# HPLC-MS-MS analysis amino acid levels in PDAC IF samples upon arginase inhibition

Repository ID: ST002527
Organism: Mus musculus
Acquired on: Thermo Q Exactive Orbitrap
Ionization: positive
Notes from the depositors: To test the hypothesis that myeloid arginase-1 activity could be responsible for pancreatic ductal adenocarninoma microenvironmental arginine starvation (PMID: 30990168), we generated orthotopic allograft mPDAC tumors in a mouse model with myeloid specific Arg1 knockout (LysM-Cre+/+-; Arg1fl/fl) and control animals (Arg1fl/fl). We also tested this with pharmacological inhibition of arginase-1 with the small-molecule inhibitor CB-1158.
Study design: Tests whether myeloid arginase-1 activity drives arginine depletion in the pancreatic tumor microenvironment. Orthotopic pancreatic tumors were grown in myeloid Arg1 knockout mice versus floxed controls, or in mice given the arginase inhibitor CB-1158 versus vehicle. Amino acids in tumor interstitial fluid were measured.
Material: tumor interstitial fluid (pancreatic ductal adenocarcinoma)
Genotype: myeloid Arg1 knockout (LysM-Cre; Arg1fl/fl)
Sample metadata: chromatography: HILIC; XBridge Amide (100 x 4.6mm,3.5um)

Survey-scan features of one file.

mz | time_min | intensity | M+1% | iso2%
130.0449 | 6.64 | 3.5e4 | - | -
284.2328 | 6.64 | 3.5e4 | - | -
202.1435 | 6.64 | 3.5e4 | - | -
307.0667 | 6.64 | 3.3e4 | - | -
220.0018 | 6.64 | 3.3e4 | - | -
257.0246 | 6.64 | 3.2e4 | - | -
222.8935 | 6.64 | 2.9e4 | - | -
245.0534 | 6.64 | 2.9e4 | - | -
218.1748 | 6.67 | 3.1e5 | 11 | -
89.1072 | 6.67 | 1.4e5 | - | -
242.1861 | 6.67 | 1.1e5 | - | -
220.1365 | 6.67 | 1.1e5 | - | -
214.1547 | 6.67 | 8.7e4 | - | -
62.0368 | 6.67 | 7.6e4 | - | -
146.1590 | 6.67 | 6.6e4 | - | -
452.3587 | 6.67 | 6.1e4 | - | -
162.0548 | 6.67 | 5.1e4 | - | -
352.2953 | 6.67 | 4.3e4 | - | -
223.0326 | 6.67 | 4.3e4 | - | -
225.1343 | 6.67 | 4.0e4 | - | -
227.2116 | 6.69 | 7.1e4 | - | -
156.1018 | 6.69 | 7.0e4 | - | -
186.8283 | 6.69 | 3.8e4 | - | -
304.2114 | 6.71 | 3.5e5 | 17 | -
218.0068 | 6.71 | 3.1e4 | - | -
122.0811 | 6.74 | 7.7e5 | - | -
160.1331 | 6.74 | 3.9e5 | 8 | -
320.1811 | 6.74 | 3.1e5 | 13 | -
253.2272 | 6.74 | 1.5e5 | - | -
258.1698 | 6.74 | 9.6e4 | - | -
302.1704 | 6.74 | 8.6e4 | - | -
202.0671 | 6.74 | 5.3e4 | - | -
341.1562 | 6.74 | 5.0e4 | - | -
138.0913 | 6.74 | 4.5e4 | - | -
208.1330 | 6.74 | 4.3e4 | - | -
187.0535 | 6.74 | 4.2e4 | - | -
206.1511 | 6.74 | 4.1e4 | - | -
239.1057 | 6.74 | 4.0e4 | - | -
288.2528 | 6.74 | 3.8e4 | - | -
124.0756 | 6.74 | 2.9e4 | - | -
241.0109 | 6.76 | 1.3e5 | - | -
169.1334 | 6.76 | 7.1e4 | - | -
230.1748 | 6.76 | 6.6e4 | - | -
251.9490 | 6.76 | 4.4e4 | - | -
126.1277 | 6.79 | 3.4e5 | - | -
206.1147 | 6.79 | 2.2e5 | - | -
269.2220 | 6.79 | 1.3e5 | - | -
286.2121 | 6.79 | 1.2e5 | - | -
139.1228 | 6.79 | 6.9e4 | - | -
220.1326 | 6.79 | 6.4e4 | - | -
249.9999 | 6.79 | 6.2e4 | - | -
244.0706 | 6.79 | 5.5e4 | - | -
235.9751 | 6.79 | 5.5e4 | - | -
228.0966 | 6.79 | 3.9e4 | - | -
176.9349 | 6.79 | 3.7e4 | - | -
206.9455 | 6.79 | 3.4e4 | - | -
268.9457 | 6.79 | 3.1e4 | - | -
88.1120 | 6.79 | 3.0e4 | - | -
148.0603 | 6.79 | 3.0e4 | - | -
306.9498 | 6.79 | 3.0e4 | - | -
252.9718 | 6.81 | 5.1e4 | - | -
170.8541 | 6.81 | 4.2e4 | - | -
190.9715 | 6.81 | 3.6e4 | - | -
189.0881 | 6.81 | 3.6e4 | - | -
176.0375 | 6.81 | 3.1e4 | - | -
191.0079 | 6.81 | 3.0e4 | - | -
454.3419 | 6.81 | 2.9e4 | - | -
199.0388 | 6.84 | 6.0e5 | - | -
115.0501 | 6.84 | 1.4e5 | - | -
378.0704 | 6.84 | 1.4e5 | - | -
158.0123 | 6.84 | 1.3e5 | - | -
146.1711 | 6.84 | 7.4e4 | - | -
181.0199 | 6.84 | 5.6e4 | - | -
226.1911 | 6.84 | 4.9e4 | - | -
251.0435 | 6.84 | 4.3e4 | - | -
234.9614 | 6.84 | 4.2e4 | - | -
256.9733 | 6.84 | 4.2e4 | - | -
233.0778 | 6.84 | 4.1e4 | - | -
139.9145 | 6.84 | 3.9e4 | - | -
157.1333 | 6.84 | 3.4e4 | - | -
280.1539 | 6.84 | 3.1e4 | - | -
270.9823 | 6.84 | 3.1e4 | - | -
214.9625 | 6.84 | 3.1e4 | - | -
174.1487 | 6.86 | 7.9e5 | 8 | -
237.9786 | 6.86 | 7.5e5 | 5 | 9
182.0315 | 6.86 | 5.5e5 | - | -
278.9552 | 6.86 | 5.2e5 | - | -
218.9429 | 6.86 | 3.9e5 | - | -
196.9521 | 6.86 | 3.8e5 | - | -
136.0618 | 6.86 | 3.0e5 | - | -
294.9287 | 6.86 | 2.7e5 | - | -
232.2017 | 6.86 | 2.6e5 | - | -
159.1684 | 6.86 | 2.5e5 | - | -
262.9817 | 6.86 | 1.9e5 | - | -
197.1030 | 6.86 | 1.7e5 | - | -
240.0653 | 6.86 | 1.5e5 | - | -
234.9169 | 6.86 | 1.4e5 | - | -
297.9906 | 6.86 | 1.3e5 | - | -
232.0489 | 6.86 | 1.3e5 | - | -
191.0223 | 6.86 | 1.3e5 | - | -
147.1622 | 6.86 | 1.2e5 | - | -
188.1755 | 6.86 | 1.1e5 | - | -
264.0534 | 6.86 | 9.7e4 | - | -
316.1609 | 6.86 | 8.9e4 | - | -
258.1082 | 6.86 | 7.4e4 | - | -
300.9456 | 6.86 | 7.3e4 | - | -
127.1229 | 6.86 | 7.0e4 | - | -
206.0271 | 6.86 | 6.8e4 | - | -
224.0876 | 6.86 | 5.9e4 | - | -
354.9406 | 6.86 | 5.7e4 | - | -
220.9411 | 6.86 | 5.5e4 | - | -
158.9958 | 6.86 | 5.4e4 | - | -
338.9663 | 6.86 | 5.3e4 | - | -
78.9556 | 6.86 | 5.0e4 | - | -
296.9267 | 6.86 | 4.8e4 | - | -
359.2282 | 6.86 | 4.5e4 | - | -
148.0423 | 6.86 | 4.3e4 | - | -
436.9432 | 6.86 | 4.2e4 | - | -
226.0476 | 6.86 | 4.1e4 | - | -
245.0421 | 6.86 | 4.0e4 | - | -
323.1611 | 6.86 | 3.6e4 | - | -
229.1407 | 6.86 | 3.3e4 | - | -
144.9271 | 6.86 | 3.3e4 | - | -
340.1877 | 6.86 | 3.1e4 | - | -
242.2109 | 6.86 | 3.1e4 | - | -
180.9781 | 6.88 | 2.5e5 | - | -
376.9314 | 6.88 | 7.6e4 | - | -
226.0816 | 6.88 | 6.6e4 | - | -
181.0216 | 6.88 | 6.2e4 | - | -
160.1806 | 6.88 | 5.5e4 | - | -
204.2199 | 6.88 | 5.1e4 | - | -
244.2493 | 6.88 | 3.8e4 | - | -
204.9672 | 6.88 | 3.0e4 | - | -
211.2730 | 6.90 | 3.5e5 | 14 | -
202.9690 | 6.90 | 3.4e5 | - | -
112.1120 | 6.90 | 2.0e5 | - | -
284.1255 | 6.90 | 1.9e5 | - | -
201.0647 | 6.90 | 1.6e5 | - | -
184.0635 | 6.90 | 1.1e5 | - | -
227.9698 | 6.90 | 8.8e4 | - | -
154.2152 | 6.90 | 6.9e4 | - | -
210.2666 | 6.90 | 6.4e4 | - | -
75.0570 | 6.90 | 6.1e4 | - | -
245.1146 | 6.90 | 5.1e4 | - | -
247.0036 | 6.90 | 4.8e4 | - | -
240.9993 | 6.90 | 4.8e4 | - | -
83.0577 | 6.90 | 4.1e4 | - | -
222.0194 | 6.90 | 4.0e4 | - | -
284.9719 | 6.90 | 4.0e4 | - | -
212.9572 | 6.93 | 7.6e5 | - | -
276.0399 | 6.93 | 3.9e5 | - | -
181.0096 | 6.93 | 3.8e5 | - | -
175.9987 | 6.93 | 2.5e5 | - | -
183.0613 | 6.93 | 2.1e5 | - | -
186.9952 | 6.93 | 2.0e5 | - | -
129.1021 | 6.93 | 1.8e5 | - | -
206.0772 | 6.93 | 1.8e5 | - | -
185.0911 | 6.93 | 1.6e5 | - | -
177.0744 | 6.93 | 1.5e5 | - | -
371.0514 | 6.93 | 1.4e5 | - | -
260.0438 | 6.93 | 1.4e5 | - | -
201.0261 | 6.93 | 1.3e5 | - | -
160.0250 | 6.93 | 1.2e5 | - | -
214.9552 | 6.93 | 1.2e5 | - | -
339.0168 | 6.93 | 1.1e5 | - | -
122.9643 | 6.93 | 1.0e5 | - | -
272.0864 | 6.93 | 1.0e5 | - | -
317.0159 | 6.93 | 8.9e4 | - | -
360.9576 | 6.93 | 8.7e4 | - | -
180.0321 | 6.93 | 8.1e4 | - | -
106.0456 | 6.93 | 7.9e4 | - | -
288.0600 | 6.93 | 7.6e4 | - | -
213.1595 | 6.93 | 4.9e4 | - | -
132.0768 | 6.93 | 4.8e4 | - | -
259.0598 | 6.93 | 4.8e4 | - | -
379.9930 | 6.93 | 4.3e4 | - | -
124.0240 | 6.93 | 4.3e4 | - | -
166.9506 | 6.93 | 4.1e4 | - | -
260.0626 | 6.93 | 3.9e4 | - | -
82.0263 | 6.93 | 3.8e4 | - | -
227.0692 | 6.93 | 3.7e4 | - | -
109.0760 | 6.93 | 3.7e4 | - | -
304.0076 | 6.93 | 3.5e4 | - | -
168.1228 | 6.93 | 3.3e4 | - | -
208.0748 | 6.93 | 2.9e4 | - | -
178.0721 | 6.95 | 5.1e5 | 10 | -
163.1088 | 6.95 | 3.1e5 | - | -
235.0134 | 6.95 | 2.9e5 | - | -
120.1032 | 6.95 | 2.0e5 | - | -
467.1883 | 6.95 | 1.9e5 | - | -
114.0615 | 6.95 | 1.8e5 | - | -
225.0717 | 6.95 | 1.8e5 | - | -
213.1958 | 6.95 | 1.7e5 | - | -
295.0343 | 6.95 | 1.6e5 | - | -
223.0580 | 6.95 | 1.5e5 | - | -
218.0333 | 6.95 | 1.5e5 | - | -
242.0526 | 6.95 | 1.4e5 | - | -
184.0453 | 6.95 | 1.4e5 | - | -
166.0513 | 6.95 | 1.1e5 | - | -
119.0351 | 6.95 | 1.1e5 | - | -
